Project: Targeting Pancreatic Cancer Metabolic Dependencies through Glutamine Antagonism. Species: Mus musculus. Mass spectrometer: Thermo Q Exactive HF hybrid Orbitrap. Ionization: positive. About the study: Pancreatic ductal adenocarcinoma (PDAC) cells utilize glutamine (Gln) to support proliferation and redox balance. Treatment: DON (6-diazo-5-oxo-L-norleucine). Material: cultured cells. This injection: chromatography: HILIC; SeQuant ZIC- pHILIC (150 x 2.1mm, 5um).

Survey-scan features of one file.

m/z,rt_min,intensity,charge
202.0859,3.28,6.3e4,-
116.0707,3.28,4.7e4,-
180.1016,3.28,4.6e4,-
78.0270,3.28,3.9e4,-
198.1487,3.30,1.7e5,-
180.0808,3.30,1.5e5,-
256.1748,3.30,1.1e5,-
185.1170,3.30,6.4e4,-
166.0862,3.30,5.2e4,-
85.0653,3.30,5.2e4,-
143.0814,3.30,4.6e4,-
109.0649,3.30,3.6e4,-
158.0808,3.30,3.2e4,-
239.1386,3.33,1.9e5,-
231.1700,3.33,1.4e5,-
342.2632,3.33,8.7e4,-
117.1023,3.33,7.8e4,-
201.1121,3.33,7.5e4,-
181.0645,3.33,7.4e4,-
142.0861,3.33,7.2e4,-
791.5598,3.33,6.1e4,-
841.6485,3.33,4.9e4,-
113.0711,3.33,4.7e4,-
156.1018,3.33,4.6e4,-
184.1330,3.33,4.4e4,-
310.2581,3.33,4.2e4,-
828.6812,3.33,3.9e4,-
121.9156,3.35,1.8e5,-
78.0008,3.35,1.4e5,-
78.0347,3.35,7.1e4,-
121.9383,3.35,6.1e4,-
149.0959,3.35,5.7e4,-
721.5551,3.35,4.7e4,-
272.2577,3.35,4.5e4,-
120.0808,3.35,4.2e4,-
318.1692,3.35,4.2e4,-
833.5855,3.35,3.9e4,-
748.5246,3.35,3.8e4,-
78.0240,3.37,1.6e5,-
298.2735,3.37,1.3e5,-
